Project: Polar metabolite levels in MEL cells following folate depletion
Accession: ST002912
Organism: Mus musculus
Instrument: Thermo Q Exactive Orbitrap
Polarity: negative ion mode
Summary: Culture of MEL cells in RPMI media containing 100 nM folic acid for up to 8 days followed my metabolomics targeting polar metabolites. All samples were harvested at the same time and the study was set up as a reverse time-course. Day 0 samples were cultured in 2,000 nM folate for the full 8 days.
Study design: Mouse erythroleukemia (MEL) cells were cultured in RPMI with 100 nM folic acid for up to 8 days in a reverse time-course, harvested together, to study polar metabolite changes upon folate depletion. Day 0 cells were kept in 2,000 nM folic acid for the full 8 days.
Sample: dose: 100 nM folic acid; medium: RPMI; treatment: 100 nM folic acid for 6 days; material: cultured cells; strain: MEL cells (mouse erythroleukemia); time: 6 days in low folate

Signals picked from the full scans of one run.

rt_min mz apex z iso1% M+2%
3.09 121.030 7.4e6 1 8 -
3.14 166.055 1.0e6 - - -
3.21 353.050 5.3e6 1 22 4
3.31 166.055 9.8e5 - - -
3.48 94.981 1.1e7 - - -
3.51 87.045 5.5e5 1 5 -
3.53 95.980 6.3e5 - - -
3.61 172.958 1.5e6 - - -
3.61 232.925 6.0e5 - - -
3.61 227.068 5.1e5 1 14 5
3.63 111.020 4.1e6 1 5 -
3.68 168.067 1.6e6 1 9 -
3.68 76.970 6.6e5 - - -
3.70 116.929 5.4e5 - - -
3.73 85.030 5.3e5 - - -
3.85 232.925 6.3e5 - - -
3.92 122.968 5.5e5 - - -
3.95 94.981 1.2e7 - - -
3.95 95.980 6.6e5 - - -
4.14 232.925 6.8e5 - - -
4.17 166.055 1.1e6 - - -
4.17 85.030 5.2e5 - - -
4.19 94.981 1.2e7 - - -
4.19 95.980 6.4e5 - - -
4.26 132.013 7.4e5 - - -
4.29 87.009 5.6e5 - - -
4.31 178.052 3.6e6 1 10 -
4.34 75.009 5.1e5 - - -
4.46 218.104 7.8e6 1 10 1
4.46 132.013 1.4e6 - - -
4.46 85.030 5.8e5 - - -
4.46 96.978 5.1e5 - - -
4.48 94.981 1.3e7 - - -
4.48 87.009 9.3e5 - - -
4.48 95.980 7.1e5 - - -
4.58 115.071 8.9e5 - - -
4.58 243.082 5.8e5 1 14 -
4.60 89.025 2.8e6 - - -
4.65 379.017 1.5e6 1 15 4
4.65 99.009 5.2e5 1 6 -
4.68 117.020 3.0e6 1 4 -
4.68 189.005 2.5e6 1 8 -
4.68 115.071 1.2e6 1 4 -
4.68 161.010 1.0e6 - - -
4.68 221.031 8.4e5 - - -
4.68 87.009 6.5e5 - - -
4.70 94.981 1.3e7 1 0 -
4.70 89.025 3.0e6 1 4 -
4.70 132.013 7.5e5 - - -
4.70 73.030 5.7e5 1 5 -
4.70 71.014 5.0e5 - - -
4.75 85.030 6.3e5 - - -
4.80 76.970 6.7e5 - - -
4.89 164.072 1.2e7 1 10 -
4.89 94.981 1.2e7 - - -
4.89 111.009 1.4e6 - - -
4.89 170.092 9.2e5 1 3 5
4.89 173.096 8.6e5 - - -
4.92 174.099 1.1e7 - - -
4.94 172.958 1.7e6 - - -
4.94 232.925 1.1e6 - - -
4.97 166.055 1.3e6 1 7 -
4.97 208.986 5.8e5 - - -
4.97 130.023 5.6e5 - - -
4.99 85.030 6.6e5 - - -
5.13 130.023 5.9e5 - - -
5.13 135.067 5.1e5 1 7 -
5.33 89.025 4.1e6 - - -
5.38 131.091 1.1e6 - - -
5.43 85.030 7.3e5 - - -
5.45 294.994 8.2e5 1 7 -
5.45 144.031 6.4e5 - - -
5.47 166.055 1.2e6 - - -
5.47 76.970 6.0e5 - - -
5.50 94.981 1.1e7 - - -
5.50 130.023 6.1e5 - - -
5.52 89.025 1.3e7 - - -
5.52 99.009 6.0e5 - - -
5.55 130.088 3.7e7 1 7 -
5.55 137.105 7.3e6 1 1 1
5.59 100.986 1.5e6 - - -
5.64 94.981 9.9e6 - - -
5.67 89.025 1.5e7 1 4 -
5.67 131.091 2.1e6 - - -
5.71 85.030 7.8e5 - - -
5.76 89.025 1.4e7 1 4 -
5.79 128.036 1.4e6 - - -
5.81 89.025 1.4e7 1 4 -
5.84 94.981 6.4e6 - - -
5.93 160.062 7.5e5 1 6 -
5.96 100.986 1.2e6 - - -
6.03 128.036 1.9e6 1 7 3
6.05 131.091 1.6e6 - - -
6.05 155.002 1.0e6 1 3 -
6.07 89.025 1.3e7 - - -
6.10 131.091 1.3e6 - - -
6.10 85.030 1.2e6 - - -
6.10 100.986 1.0e6 - - -
6.12 102.020 5.9e5 - - -
6.17 155.002 1.1e6 - - -
6.19 89.025 1.3e7 - - -
6.19 85.030 1.6e6 - - -
6.22 99.009 2.4e6 - - -
6.24 111.009 4.4e6 1 7 -
6.27 228.994 1.8e6 - - -
6.27 137.105 1.5e6 - - -
6.29 130.023 1.6e6 1 3 -
6.29 101.025 6.5e5 1 6 -
6.29 83.014 6.0e5 - - -
6.29 194.992 5.5e5 1 9 -
6.31 289.038 2.8e6 - - -
6.31 187.043 2.5e6 - - -
6.31 85.030 2.0e6 1 6 -
6.31 177.041 1.0e6 - - -
6.31 186.046 6.0e5 - - -
6.34 99.009 3.1e6 - - -
6.36 347.027 4.9e6 1 14 4
6.36 383.048 4.6e6 - - -
6.36 189.005 1.8e6 1 8 7
6.36 203.083 1.5e6 1 12 -
6.36 381.033 1.2e6 - - -
6.39 129.020 2.8e7 - - -
6.39 191.020 2.0e7 1 7 2
6.39 173.010 9.4e6 1 7 1
6.39 147.030 6.3e6 - - -
6.39 190.036 5.8e6 1 7 1
6.39 226.997 5.6e6 1 8 -
6.39 111.009 4.8e6 - - -
6.39 112.988 3.0e6 1 5 2
6.39 365.038 1.7e6 1 15 3
6.39 390.038 9.3e5 - - -
6.39 87.009 8.0e5 - - -
6.41 391.034 3.5e6 - - -
6.41 142.999 2.9e6 1 6 -
6.41 148.044 2.0e6 1 6 5
6.41 154.058 1.5e6 - - -
6.41 102.020 1.4e6 1 5 -
6.41 364.054 7.8e5 - - -
6.41 165.041 5.4e5 - - -
6.43 233.031 1.0e7 1 9 2
6.43 288.042 7.2e5 - - -
6.43 384.052 6.4e5 - - -
6.43 409.044 5.5e5 - - -
6.46 117.020 1.0e6 - - -
6.46 163.025 6.8e5 - - -
6.46 401.059 5.3e5 1 20 -
6.48 101.025 6.5e5 - - -
6.53 128.036 1.4e6 - - -
6.60 100.986 5.5e5 - - -
6.63 128.036 1.6e6 - - -
6.68 99.009 2.0e6 1 4 -
6.70 222.099 1.2e6 1 8 -
6.77 99.009 1.7e6 - - -
6.94 85.030 8.5e5 - - -
6.99 155.002 1.3e6 - - -
7.09 142.999 1.4e6 - - -
7.09 141.017 1.3e6 1 5 -
7.09 119.035 1.0e6 - - -
7.17 128.036 2.7e7 1 6 1
7.17 320.063 2.6e6 1 10 -
7.17 302.053 1.3e6 1 13 -
7.17 155.002 1.3e6 - - -
7.21 350.111 3.4e6 1 14 3
7.21 146.046 2.2e6 1 6 -
7.21 155.010 1.0e6 - - -
7.21 260.078 8.9e5 1 12 -
7.21 203.020 7.6e5 - - -
7.21 309.074 6.0e5 - - -
7.21 253.032 5.7e5 1 13 -
7.25 254.016 1.7e7 1 7 2
7.25 116.072 4.9e6 1 6 -
7.25 236.005 3.8e6 1 7 2
7.25 100.986 1.2e6 - - -
7.25 166.055 6.6e5 - - -
7.29 122.086 2.8e6 - - -
7.29 157.026 1.1e6 - - -
7.29 75.009 5.7e5 - - -
7.32 94.981 5.3e6 - - -
7.32 89.025 1.3e6 - - -
7.36 85.030 9.6e5 - - -
7.36 173.057 9.4e5 1 6 -
7.36 172.958 6.6e5 - - -
7.44 391.034 1.3e6 - - -
7.48 191.020 2.5e7 1 6 1
7.48 114.056 2.0e7 1 5 -
7.48 129.020 1.9e7 1 5 -
7.48 383.048 3.3e6 - - -
7.48 120.070 1.7e6 - - -
7.48 85.030 1.2e6 - - -
7.48 294.994 6.1e5 - - -
7.48 101.025 5.7e5 - - -
7.51 100.986 1.5e6 - - -
7.55 166.055 7.5e5 - - -
7.67 180.067 7.9e6 1 9 -
7.67 159.030 5.3e5 - - -
7.70 94.981 7.6e6 - - -
7.70 190.094 3.9e6 - - -
7.70 89.025 1.2e6 - - -
7.70 117.020 8.4e5 - - -
7.70 87.009 8.2e5 - - -
7.78 105.020 1.3e6 1 4 -
7.90 89.025 1.1e6 - - -
7.94 100.986 1.3e6 - - -
7.97 94.981 7.4e6 - - -
7.97 403.557 1.8e6 2 28 -
7.97 254.698 1.1e6 3 25 -
7.97 808.125 7.4e5 1 29 11
8.13 166.055 7.1e5 - - -
8.17 87.009 8.2e5 - - -
8.17 165.020 5.1e5 - - -
8.28 287.053 3.7e6 1 11 2
8.28 401.059 5.8e5 - - -
8.32 365.038 6.7e5 1 15 -
8.36 87.009 9.5e5 1 4 -
8.40 381.033 6.8e5 - - -
8.40 403.030 5.4e5 1 13 -
8.44 245.044 7.7e6 1 7 2
8.44 94.981 7.7e6 - - -
8.44 211.002 4.8e6 1 5 -
8.44 163.025 2.0e6 1 6 -
8.47 165.041 9.7e6 1 5 1
8.47 309.064 1.4e6 - - -
8.47 357.069 5.6e5 1 10 -
8.51 135.030 2.9e7 1 4 1
8.51 96.970 9.1e6 - - -
8.51 279.054 3.6e6 1 9 -
8.51 327.058 3.1e6 - - -
8.51 252.055 2.1e6 1 9 -
8.51 335.044 1.9e6 1 14 -
8.51 272.945 1.0e6 - - -
8.51 278.057 8.5e5 - - -
8.55 270.947 1.1e6 - - -
8.55 92.928 7.0e5 - - -
8.59 117.020 1.3e6 - - -
8.59 174.013 1.2e6 - - -
8.59 146.018 5.0e5 - - -
8.63 111.009 3.8e6 - - -
8.63 128.036 2.0e6 - - -
8.67 294.994 7.1e5 - - -
8.67 246.058 5.0e5 - - -
8.70 128.036 4.9e6 - - -
8.70 87.009 1.8e6 - - -
8.70 144.007 8.1e5 - - -
8.70 290.089 7.5e5 - - -
8.70 112.986 6.4e5 - - -
8.70 146.867 5.5e5 - - -
8.74 145.015 4.8e7 1 6 1
8.74 94.925 1.8e6 - - -
8.74 214.997 1.3e6 - - -
8.74 326.066 1.2e6 1 14 31
8.74 115.004 1.1e6 1 8 -
8.74 161.010 1.0e6 - - -
8.74 180.991 9.2e5 - - -
8.74 319.008 6.1e5 - - -
8.78 96.970 2.9e7 - - -
8.78 208.935 1.9e6 - - -
8.78 210.932 8.5e5 - - -
8.82 215.033 7.5e7 1 6 34
8.82 147.030 1.0e7 1 6 -
8.82 244.023 4.2e6 1 8 30
8.82 308.100 2.0e6 1 17 -
8.82 130.015 1.4e6 - - -
8.82 245.008 1.3e6 - - -
8.82 72.943 8.3e5 - - -
8.82 227.006 7.7e5 - - -
8.82 88.004 7.6e5 - - -
8.82 378.099 6.1e5 - - -
8.86 226.997 1.7e8 1 7 34
8.86 208.986 2.1e7 1 6 32
8.86 173.010 1.8e7 - - -
8.86 142.999 1.5e7 1 5 1
8.86 98.967 1.2e7 - - -
8.86 118.051 1.1e7 1 4 -
8.86 226.013 8.7e6 1 8 32
8.86 99.009 6.3e6 1 6 -
8.86 154.063 5.7e6 1 7 -
8.86 128.036 5.6e6 1 7 -
8.86 163.074 2.9e6 - - -
8.86 112.988 2.8e6 1 7 -
8.86 206.031 2.2e6 1 8 -
8.86 105.020 2.1e6 - - -
8.86 117.020 1.9e6 1 5 -
8.86 123.062 1.3e6 - - -
8.86 174.041 8.2e5 - - -
8.86 367.107 8.0e5 - - -
8.89 292.073 4.3e7 1 8 31
8.89 242.080 1.4e7 1 8 -
8.89 89.025 2.5e6 - - -
8.89 132.868 1.1e6 - - -
8.89 166.028 9.5e5 - - -
8.89 84.009 8.1e5 - - -
8.93 175.025 4.5e6 - - -
8.93 549.176 1.4e6 1 20 39
8.93 197.808 7.4e5 - - -
8.93 350.032 7.1e5 - - -
8.93 195.811 5.6e5 - - -
8.93 134.866 5.3e5 - - -
8.97 318.097 2.9e7 1 10 2
8.97 171.007 2.0e7 1 3 -
8.97 256.096 3.2e6 1 9 -
8.97 197.023 2.9e6 1 4 -
8.97 88.041 1.7e6 - - -
8.97 131.055 9.3e5 - - -
8.97 428.111 7.1e5 - - -
8.97 316.118 6.1e5 - - -
9.01 211.002 1.4e6 - - -
9.01 382.552 9.1e5 1 6 -
9.01 192.989 6.4e5 - - -
9.01 195.051 5.5e5 - - -
9.01 226.049 5.4e5 - - -
9.04 130.051 2.3e7 - - -
9.08 87.009 1.5e6 - - -
9.12 130.015 8.2e5 - - -
9.16 383.048 3.7e6 1 16 3
9.16 89.025 3.3e6 1 5 -
9.16 179.057 1.8e6 1 7 -
9.16 379.070 1.7e6 1 14 -
9.16 101.025 1.6e6 1 5 -
9.16 100.986 8.5e5 - - -
9.16 397.081 7.5e5 1 12 -
9.16 119.035 6.8e5 - - -
9.16 161.046 6.6e5 - - -
9.16 381.033 6.3e5 1 19 -
9.19 94.981 7.7e6 - - -
9.19 346.057 5.6e6 1 10 -
9.19 71.014 9.8e5 - - -
9.19 391.034 9.4e5 1 12 -
9.19 401.059 8.4e5 1 15 -
9.23 127.052 1.2e6 - - -
9.27 662.105 1.0e7 1 25 5
9.27 540.055 3.7e6 1 16 -
9.27 115.004 2.9e6 - - -
9.27 167.044 1.6e6 - - -
9.27 294.030 1.4e6 - - -
9.27 307.035 1.1e6 - - -
9.27 165.020 7.9e5 - - -
9.27 325.126 5.2e5 - - -
9.31 145.062 7.1e7 1 6 -
9.31 127.052 2.8e6 - - -
9.31 368.057 1.8e6 1 26 -
9.31 123.902 1.1e6 - - -
9.31 393.049 1.1e6 - - -
9.35 838.142 3.9e6 1 41 -
9.35 375.039 3.4e6 1 13 -
9.35 209.031 3.1e6 - - -
9.35 365.037 1.9e6 - - -
9.35 197.007 1.9e6 - - -
9.35 470.062 6.6e5 - - -
9.38 175.015 1.7e7 - - -
9.38 174.018 1.5e7 - - -
9.38 360.047 3.4e6 - - -
9.38 102.020 9.6e5 - - -
9.38 83.014 5.6e5 - - -
9.42 358.048 7.5e6 - - -
9.42 174.950 7.2e6 - - -
9.42 175.042 5.0e6 - - -
9.42 175.047 2.9e6 - - -
9.46 174.963 1.1e7 - - -
9.46 175.012 8.2e6 - - -
9.46 175.006 3.8e6 - - -
9.46 351.080 2.1e6 - - -
9.50 175.025 5.5e9 1 7 -
9.50 373.040 1.4e7 1 16 -
9.50 87.009 1.3e7 - - -
9.50 116.007 3.5e6 - - -
9.50 389.014 2.1e6 - - -
9.50 86.001 1.8e6 - - -
9.50 418.094 1.1e6 - - -
9.50 350.050 1.1e6 - - -
9.53 131.047 8.4e6 - - -
9.53 113.025 5.9e6 - - -
9.53 71.014 2.7e6 - - -
9.53 111.009 2.4e6 - - -
9.53 375.004 1.5e6 - - -
9.57 351.058 3.8e8 1 14 3
9.57 175.017 4.1e7 - - -
9.57 175.086 9.9e6 - - -
9.61 115.004 7.1e7 - - -
9.61 175.104 9.3e6 - - -
9.61 127.004 4.8e6 - - -
9.61 175.008 4.6e6 - - -
9.65 175.018 3.5e7 - - -
9.65 505.095 5.5e5 - - -
9.69 175.034 2.4e7 - - -
9.72 306.077 2.1e8 1 12 4
9.72 152.535 1.2e7 2 12 -
9.72 482.110 7.8e6 - - -
9.72 309.082 4.8e6 - - -
9.72 613.165 4.6e6 - - -
9.72 504.092 2.3e6 - - -
9.72 272.090 1.4e6 - - -
9.72 197.007 1.3e6 - - -
9.76 521.133 1.1e6 - - -
9.80 534.124 8.5e6 1 23 -
9.80 390.082 5.9e6 1 12 -
9.80 665.178 2.8e6 - - -
9.80 145.062 9.1e5 - - -
9.80 134.048 6.5e5 - - -
9.84 244.060 1.2e7 1 8 -
9.84 214.049 1.0e7 1 5 -
